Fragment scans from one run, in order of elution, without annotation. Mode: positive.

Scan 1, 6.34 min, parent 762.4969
m/z 184.0733,100.0% 185.0761,40.5% 186.0776,39.6% 187.0803,8.2%.

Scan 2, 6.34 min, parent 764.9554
m/z 184.0729,11.7% 185.0767,5.3% 186.0775,5.9% 579.5350,39.4% 580.5386,9.8% 623.5032,54.2% 624.5051,35.1% 761.5794,7.7% 762.5818,100.0%.

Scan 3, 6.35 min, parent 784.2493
m/z 184.0736,100.0% 185.0765,16.5% 186.0778,4.4% 782.0715,6.9%.

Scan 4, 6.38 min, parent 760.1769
m/z 124.9999,4.8% 184.0733,100.0% 185.0763,32.1% 186.0777,8.5%.

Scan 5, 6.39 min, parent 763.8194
m/z 124.9994,4.9% 184.0736,100.0% 185.0765,31.6% 186.0771,17.8% 579.5351,26.9% 623.5015,35.8% 759.5716,25.8% 760.5742,79.9%.

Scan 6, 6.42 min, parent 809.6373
m/z 124.9997,5.7% 184.0730,100.0% 184.9605,4.4% 185.0757,27.7% 806.9941,12.8%.

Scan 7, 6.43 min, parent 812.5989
m/z 184.0728,19.6% 185.0758,6.6% 186.0774,4.1% 187.0796,0.8% 809.5842,12.6% 812.5992,100.0%.

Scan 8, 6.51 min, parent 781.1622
m/z 184.0726,50.3% 575.5026,100.0% 597.4860,10.3% 598.4867,12.2% 716.5229,51.9% 721.4767,11.9% 722.4794,15.2% 758.5713,29.0% 759.5719,43.6% 760.5745,23.9%.

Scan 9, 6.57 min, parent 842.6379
m/z 184.0725,44.9% 784.5834,77.0% 834.5985,100.0% 842.6354,15.8%.

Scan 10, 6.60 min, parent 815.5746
m/z 184.0732,76.9% 478.3263,4.8% 624.5018,4.8% 748.4991,5.2% 807.5765,27.5% 807.6368,48.0% 808.5843,100.0%.

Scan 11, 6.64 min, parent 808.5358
m/z 124.9999,6.2% 184.0731,100.0% 184.9604,5.4% 185.0688,4.3% 805.9971,16.0%.

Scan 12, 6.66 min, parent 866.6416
m/z 184.0732,35.9% 808.5851,100.0% 811.6017,62.1% 866.6373,19.0%.

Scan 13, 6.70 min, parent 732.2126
m/z 184.0724,100.0% 185.0780,5.8%.

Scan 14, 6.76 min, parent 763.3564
m/z 184.0737,100.0% 185.0767,32.4% 186.0777,21.5% 744.5900,15.6% 761.1547,4.1%.

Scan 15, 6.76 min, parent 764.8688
m/z 184.0736,100.0% 185.0766,47.4% 186.0780,42.4% 187.0807,9.7% 579.5372,12.1% 762.5923,9.2%.

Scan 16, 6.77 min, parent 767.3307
m/z 184.0730,17.6% 185.0771,5.7% 186.0777,4.9% 626.5229,16.1% 764.5968,100.0%.

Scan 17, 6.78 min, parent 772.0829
m/z 184.0733,100.0% 185.0765,4.5% 599.5009,4.6% 723.4948,7.4% 724.5003,5.4% 760.5853,73.2% 761.5875,66.0% 762.5943,7.5% 769.5930,57.7%.

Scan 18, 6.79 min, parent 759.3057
m/z 184.0730,100.0% 185.0757,10.1% 337.2737,17.2% 364.2617,8.4% 559.5074,5.5% 700.5247,31.4%.

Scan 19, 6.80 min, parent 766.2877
m/z 184.0730,35.1% 625.5175,22.0% 758.5689,6.6% 759.5710,100.0% 760.5858,17.2%.

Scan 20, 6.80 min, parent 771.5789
m/z 184.0730,79.2% 185.0755,6.8% 577.5163,4.5% 599.5004,10.2% 625.5192,14.8% 723.4923,14.6% 759.5745,11.4% 760.5850,100.0% 761.5904,19.1% 766.5737,37.6%.

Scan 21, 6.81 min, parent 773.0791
m/z 184.0727,100.0% 185.0767,8.4% 599.4965,6.6% 723.4943,9.4% 760.5855,40.0% 761.5898,17.3% 762.5908,10.6%.

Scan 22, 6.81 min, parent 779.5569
m/z 184.0730,32.1% 478.3279,16.0% 504.3453,18.4% 577.5162,7.1% 760.5867,13.1% 761.5832,7.1% 771.6006,9.6% 772.5877,79.3% 773.5883,100.0% 779.5634,8.2%.

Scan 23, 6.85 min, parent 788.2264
m/z 184.0735,100.0% 185.0762,19.1% 186.0773,4.6%.

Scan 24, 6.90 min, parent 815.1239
m/z 124.9995,6.1% 184.0726,98.2% 185.0753,14.4% 186.0767,12.4% 524.3711,4.5% 810.5956,100.0%.

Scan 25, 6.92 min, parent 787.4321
m/z 124.9996,6.7% 184.0728,100.0% 184.9603,5.0% 185.0754,25.4% 785.0810,13.3%.

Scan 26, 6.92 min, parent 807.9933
m/z 184.0730,100.0% 185.0758,14.9% 786.5980,24.7% 787.6027,82.1% 788.6041,8.3%.

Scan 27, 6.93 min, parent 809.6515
m/z 184.0730,100.0% 786.5969,9.4% 787.6024,5.4% 809.6444,30.9%.

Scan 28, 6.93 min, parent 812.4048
m/z 184.0729,100.0% 185.0758,33.0% 186.0775,11.9% 810.0032,8.1% 810.6000,5.3%.

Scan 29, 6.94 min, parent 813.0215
m/z 184.0729,100.0% 185.0761,28.0% 186.0772,10.6%.

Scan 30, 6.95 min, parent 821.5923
m/z 184.0728,38.1% 185.0759,8.9% 186.0765,5.3% 810.5988,12.2% 813.6100,100.0%.

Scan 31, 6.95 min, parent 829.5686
m/z 184.0716,22.7% 506.3590,6.7% 526.3240,8.6% 649.5179,10.3% 773.5032,9.4% 789.4738,4.2% 810.5980,46.5% 811.6053,12.8% 813.6072,57.7% 821.6205,100.0%.

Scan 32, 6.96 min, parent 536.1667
m/z 149.0443,7.3% 167.0549,9.7% 281.0511,12.5% 299.0622,100.0% 344.9761,14.1% 359.0285,9.9% 415.0373,22.8% 503.1080,34.4% 519.1389,28.2% 536.1664,96.0%.

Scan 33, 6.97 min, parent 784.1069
m/z 184.0728,100.0% 185.0765,5.0% 299.0609,8.9% 300.0615,4.8% 301.0598,13.3% 417.0379,4.7% 505.1063,10.3% 521.1385,7.5% 538.1641,23.0%.

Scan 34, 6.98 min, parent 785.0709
m/z 184.0730,100.0% 185.0760,6.0%.

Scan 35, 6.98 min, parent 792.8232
m/z 184.0731,20.0% 651.5345,100.0% 652.5372,10.9% 784.5832,36.4% 785.5889,35.4% 786.6004,18.9%.

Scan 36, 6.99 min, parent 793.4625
m/z 184.0731,13.3% 651.5343,100.0% 652.5381,66.7% 784.5787,5.1% 785.5895,7.7% 786.6016,6.5%.

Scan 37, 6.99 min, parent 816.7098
m/z 184.0731,52.8% 185.0764,17.4% 186.0768,16.7% 651.5360,22.8% 652.5377,91.7% 654.6072,8.2% 760.5900,15.6% 792.5608,22.0% 793.5668,100.0% 810.5956,7.3%.

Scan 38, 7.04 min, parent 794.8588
m/z 184.0733,76.7% 653.5502,34.7% 786.6010,100.0% 787.6035,11.6% 790.6132,14.8%.

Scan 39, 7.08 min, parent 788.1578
m/z 184.0736,100.0% 185.0766,22.2% 186.0779,4.3%.

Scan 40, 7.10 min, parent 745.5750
m/z 184.0732,6.2% 603.5361,28.7% 604.5396,100.0%.

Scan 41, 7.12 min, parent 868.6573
m/z 184.0729,20.4% 810.6015,100.0% 820.6193,68.3% 868.6530,20.6%.

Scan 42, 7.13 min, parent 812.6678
m/z 125.0000,5.7% 184.0735,100.0% 184.9610,5.4% 185.0741,6.8% 524.3719,4.3% 810.0150,17.1%.

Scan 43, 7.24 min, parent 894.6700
m/z 184.0738,23.9% 836.6187,100.0% 837.6223,36.2% 894.6724,18.4%.

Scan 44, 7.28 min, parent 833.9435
m/z 184.0732,85.4% 602.5193,5.4% 650.5177,6.4% 651.5322,11.8% 726.5132,6.7% 774.5093,7.4% 775.5256,12.2% 785.5901,25.1% 785.6526,100.0% 812.6152,5.5%.

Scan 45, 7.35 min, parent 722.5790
m/z 337.2750,4.5% 579.5368,8.6% 580.5407,13.2% 581.5441,100.0%.

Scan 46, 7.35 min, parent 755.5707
m/z 579.5362,9.6% 580.5380,17.4% 581.5441,100.0% 614.5615,20.5% 722.5643,26.7% 755.5791,35.2%.

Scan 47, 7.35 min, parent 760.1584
m/z 184.0734,100.0% 579.5291,4.8% 580.5384,4.3% 581.5418,28.2% 614.5592,33.3% 722.5631,9.7% 755.5764,38.9%.

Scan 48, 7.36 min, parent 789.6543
m/z 125.0003,5.7% 184.0738,100.0% 184.9612,4.5% 185.0765,34.7% 787.0936,14.5%.

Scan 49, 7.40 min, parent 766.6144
m/z 184.0732,21.9% 337.2743,7.8% 392.2915,3.1% 587.5375,2.3% 625.5555,1.1% 728.5571,15.0% 766.6125,100.0%.

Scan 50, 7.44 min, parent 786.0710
m/z 184.0740,100.0%.

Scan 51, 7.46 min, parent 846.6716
m/z 184.0736,12.7% 788.6190,100.0% 846.6673,21.5%.

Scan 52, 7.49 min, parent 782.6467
m/z 184.0736,79.4% 264.2692,19.7% 584.5782,12.7% 602.5869,44.6% 620.5964,5.5% 631.5687,5.6% 641.5822,10.8% 764.6427,100.0% 772.6230,70.1% 782.6481,38.8%.

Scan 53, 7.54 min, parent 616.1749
m/z 383.3331,10.6% 487.3341,1.9% 498.1482,2.1% 543.3990,1.3% 557.1655,14.5% 599.4580,4.5% 616.1782,100.0%.

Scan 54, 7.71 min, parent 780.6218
m/z 184.0733,12.4% 389.3065,100.0% 392.2929,40.6% 512.3151,7.1% 597.4861,5.7% 639.5717,93.3% 721.5064,95.9%.

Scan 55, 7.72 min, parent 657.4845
m/z 337.2742,67.0% 339.2900,78.4% 601.5203,100.0% 619.5301,15.0% 636.5564,20.8% 657.4847,32.3%.

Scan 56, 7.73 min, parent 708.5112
m/z 439.2063,3.0% 495.2652,12.8% 551.3286,16.0% 579.5349,33.1% 607.3934,28.1% 663.4559,60.1% 685.4367,18.7% 694.5405,6.7% 708.5121,100.0%.

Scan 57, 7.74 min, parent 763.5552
m/z 184.0733,59.4% 185.0765,9.8% 551.3300,5.0% 607.3884,6.1% 663.4543,16.4% 708.5154,11.5% 750.5610,100.0% 750.6318,10.5%.

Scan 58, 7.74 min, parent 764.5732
m/z 102.1283,14.3% 184.0727,100.0% 185.0760,22.1% 577.5198,4.9% 579.5383,9.0% 602.5084,4.4% 607.3980,7.7% 663.4547,15.8% 708.5096,5.4% 750.5615,48.5%.

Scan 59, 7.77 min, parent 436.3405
m/z 57.0678,10.6% 113.1298,12.8% 149.0229,100.0% 167.0348,41.6% 279.1621,35.1% 391.2874,96.4% 436.3427,52.2%.

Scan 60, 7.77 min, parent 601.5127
m/z 149.0251,15.1% 384.3199,23.9% 391.2831,18.6% 419.3253,5.4% 436.3401,19.1% 436.3774,10.9% 436.4620,5.5% 440.3702,7.3% 527.4749,6.0% 601.5200,100.0%.

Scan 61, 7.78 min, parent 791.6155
m/z 184.0726,44.4% 185.0760,9.3% 186.0766,4.6% 565.5535,14.1% 617.1879,5.6% 631.6268,4.7% 641.5145,11.4% 706.5766,12.8% 772.6201,100.0%.

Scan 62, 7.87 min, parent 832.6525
m/z 184.0733,17.3% 649.5165,16.0% 652.6226,6.0% 670.6337,13.6% 691.6013,32.5% 773.5089,17.6% 774.6368,98.7% 832.6589,100.0%.

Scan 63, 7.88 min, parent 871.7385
m/z 184.0729,16.8% 812.5661,4.4% 813.6848,100.0% 832.5913,8.1% 832.6614,11.1% 871.7351,13.1%.

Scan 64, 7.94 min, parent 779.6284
m/z 59.0621,8.3% 339.2885,28.8% 387.2914,4.6% 480.5145,6.5% 638.5596,4.1% 651.5348,8.9% 669.5445,7.4% 686.5729,31.9% 736.5354,4.9% 779.6295,100.0%.

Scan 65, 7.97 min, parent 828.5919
m/z 184.0725,57.1% 264.2685,47.4% 282.2797,5.9% 612.6085,25.9% 614.6226,6.6% 630.6177,55.4% 751.5768,6.6% 769.4902,9.7% 792.6720,100.0% 810.5997,97.5%.

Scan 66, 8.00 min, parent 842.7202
m/z 184.0732,100.0% 264.2688,29.5% 586.5920,11.8% 604.6032,40.1% 643.5983,35.1% 766.6561,78.5% 784.5882,80.8% 784.6640,23.7%.

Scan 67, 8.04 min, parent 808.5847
m/z 184.0730,7.4% 625.5179,3.1% 641.5872,9.0% 667.6039,16.8% 749.5109,4.3% 782.5796,20.4% 808.5911,100.0%.

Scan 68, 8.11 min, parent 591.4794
m/z 147.1129,5.7% 223.1327,15.9% 273.2657,8.8% 279.0922,6.3% 369.3512,100.0% 478.3909,31.8%.

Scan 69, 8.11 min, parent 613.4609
m/z 245.1149,11.8% 313.2749,9.0% 339.2897,4.8% 369.3516,29.5% 478.3920,7.0% 578.5197,26.8% 591.4423,6.1% 591.4820,9.8% 596.5314,6.4% 613.4583,100.0%.

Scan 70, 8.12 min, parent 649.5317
m/z 59.0623,14.9% 262.2524,34.9% 264.2697,27.0% 280.2645,6.3% 578.5204,7.7% 584.5757,11.6% 602.5864,100.0% 613.4583,29.0% 620.6014,25.4% 649.5287,69.1%.

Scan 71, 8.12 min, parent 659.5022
m/z 262.2513,8.9% 264.2701,3.3% 584.5898,3.7% 602.5857,48.4% 613.4563,7.8% 620.6000,8.6% 649.4398,3.1% 649.5258,38.8% 649.5671,3.1% 659.5016,100.0%.

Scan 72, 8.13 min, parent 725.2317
m/z 59.0614,14.3% 357.0699,6.6% 361.0250,11.6% 363.0310,5.2% 431.0831,10.2% 432.0880,6.4% 433.0825,9.7% 666.6001,5.2% 688.1998,100.0% 725.2290,40.1%.

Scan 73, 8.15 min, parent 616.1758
m/z 550.6280,100.0% 557.1573,8.1% 603.5356,80.5% 603.5956,14.4% 616.1787,78.0%.

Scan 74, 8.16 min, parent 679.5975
m/z 59.0616,45.9% 262.2518,28.6% 263.2599,22.3% 550.6307,30.2% 603.5370,39.1% 603.5909,100.0% 616.1780,49.0% 621.5438,17.4% 621.6016,17.4% 679.6069,63.5%.

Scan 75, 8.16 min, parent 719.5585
m/z 333.2038,4.4% 351.2163,8.7% 369.3517,19.7% 603.5388,3.5% 603.5886,4.4% 616.1693,3.7% 679.3606,3.4% 679.5895,8.1% 712.2324,48.2% 719.5591,100.0%.

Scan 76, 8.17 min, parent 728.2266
m/z 351.2157,6.7% 369.3510,28.6% 616.1926,4.1% 659.4857,5.4% 712.2368,20.0% 719.5620,100.0% 728.2223,11.9%.

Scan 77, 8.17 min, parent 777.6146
m/z 59.0624,5.1% 375.2143,7.3% 741.5455,31.7% 743.5577,100.0% 777.6142,59.5%.

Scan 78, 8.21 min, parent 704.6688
m/z 369.3532,4.1% 370.3543,4.3% 668.5963,100.0% 704.6644,18.3%.

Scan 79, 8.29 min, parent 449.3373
m/z 59.0623,25.8% 149.0236,100.0% 167.0346,7.7% 279.1577,4.0% 391.2834,14.6% 449.3365,10.6%.

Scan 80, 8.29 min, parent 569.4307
m/z 149.0249,9.6% 251.0491,9.3% 307.1090,9.4% 363.1692,26.4% 391.2877,24.3% 419.2361,15.2% 419.3558,9.6% 475.2954,15.3% 492.4045,43.1% 569.4346,100.0%.

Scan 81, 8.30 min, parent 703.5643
m/z 184.0728,5.9% 335.2233,7.9% 369.3532,20.4% 662.6044,20.2% 688.5317,9.0% 688.6213,100.0% 703.5678,43.1%.

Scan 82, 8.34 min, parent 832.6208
m/z 184.0728,13.1% 649.5172,8.5% 669.6181,39.5% 773.5099,11.3% 789.5780,6.4% 810.6056,100.0%.

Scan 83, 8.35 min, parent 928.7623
m/z 599.5032,7.8% 613.4824,12.9% 649.5182,8.6% 769.6036,7.3% 773.5086,6.2% 789.5759,5.3% 810.5995,4.9% 832.5850,100.0% 893.7238,15.3% 928.7567,67.6%.

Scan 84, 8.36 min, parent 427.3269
m/z 101.0591,40.3% 139.1118,44.6% 184.0713,33.5% 198.9713,29.4% 203.1262,82.5% 216.9775,100.0% 258.0390,71.9% 264.2698,91.6% 410.2832,31.2% 410.4004,25.0%.

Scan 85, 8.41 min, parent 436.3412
m/z 71.0878,4.5% 149.0224,100.0% 167.0329,19.7% 279.1577,14.1% 391.2844,69.2% 436.3410,85.4%.

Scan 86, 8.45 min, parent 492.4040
m/z 102.1275,31.1% 149.0226,100.0% 167.0324,6.1% 279.1595,6.3% 391.2850,19.3% 492.4093,7.3%.

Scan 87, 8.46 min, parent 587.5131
m/z 59.0630,21.7% 455.3405,8.6% 508.5443,100.0% 529.4653,32.3% 552.5019,9.5% 574.3580,8.5% 574.4308,9.7% 574.4678,20.2% 574.5169,60.9% 587.5154,14.3%.

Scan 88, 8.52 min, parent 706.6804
m/z 59.0626,19.3% 369.3510,2.5% 495.2681,2.5% 604.5994,2.2% 607.3951,3.4% 630.6223,3.9% 663.4557,6.9% 670.6114,44.4% 680.6661,25.4% 706.6823,100.0%.

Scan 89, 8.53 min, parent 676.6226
m/z 252.2675,5.1% 264.2674,53.9% 282.2789,7.2% 557.1622,6.7% 586.5926,8.6% 604.6009,86.2% 616.1745,63.7% 617.1844,7.8% 676.6194,100.0%.

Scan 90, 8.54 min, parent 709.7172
m/z 88.1120,34.9% 264.2689,4.3% 557.1599,3.4% 604.6038,26.0% 616.1747,37.7% 617.1746,3.1% 622.6111,6.9% 664.4555,3.3% 676.6184,62.8% 709.7148,100.0%.

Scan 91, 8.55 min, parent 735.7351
m/z 88.1125,6.9% 359.2176,14.0% 630.6177,4.9% 727.5629,100.0% 735.7327,24.5%.

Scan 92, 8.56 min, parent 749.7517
m/z 102.1265,15.1% 264.2677,6.4% 369.3505,8.2% 630.6159,30.8% 648.6264,8.7% 727.5596,78.7% 735.5723,39.0% 735.6302,9.3% 735.7321,100.0% 749.7454,36.0%.

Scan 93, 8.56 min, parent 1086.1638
m/z 727.5588,14.4% 735.7317,9.3% 749.6077,22.4% 749.7421,8.4% 750.6376,7.7% 876.9542,9.4% 965.0294,28.7% 1053.0997,38.8% 1069.1310,32.0% 1086.1549,100.0%.

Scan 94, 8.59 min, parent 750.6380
m/z 88.1119,1.7% 369.3519,38.4% 698.6064,5.3% 746.5446,3.2% 746.6058,11.6% 750.6409,100.0%.

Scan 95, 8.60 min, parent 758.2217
m/z 221.0843,4.4% 281.0516,15.1% 299.0627,21.9% 341.0189,6.4% 355.0711,11.5% 359.0298,9.6% 415.0380,11.9% 429.0900,20.0% 503.1091,28.9% 758.2220,100.0%.

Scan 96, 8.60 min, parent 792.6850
m/z 88.1126,15.8% 184.0739,4.8% 299.0632,3.7% 493.3891,4.2% 758.2225,7.1% 763.2199,34.4% 763.6315,75.4% 764.1813,6.9% 764.2237,7.3% 792.6827,100.0%.

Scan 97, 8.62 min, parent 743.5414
m/z 335.2208,2.9% 359.2158,2.2% 370.3554,2.6% 537.3924,4.4% 599.4427,3.8% 613.4545,2.1% 703.5610,49.2% 739.5665,18.2% 739.6342,38.6% 743.5419,100.0%.

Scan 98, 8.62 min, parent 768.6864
m/z 88.1127,7.5% 537.3942,5.1% 703.5613,17.2% 739.6302,17.2% 743.5387,100.0% 768.6821,20.5%.

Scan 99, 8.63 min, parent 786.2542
m/z 184.0724,23.5% 645.6169,1.9% 703.5645,1.4% 739.6282,1.4% 743.5424,5.6% 768.5708,2.2% 768.6827,3.1% 786.2524,100.0%.

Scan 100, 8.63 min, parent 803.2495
m/z 59.0623,7.5% 184.0727,20.6% 413.2665,29.7% 786.2526,60.5% 786.5981,100.0% 803.2455,55.7%.

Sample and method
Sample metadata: run type: pooled QC
Data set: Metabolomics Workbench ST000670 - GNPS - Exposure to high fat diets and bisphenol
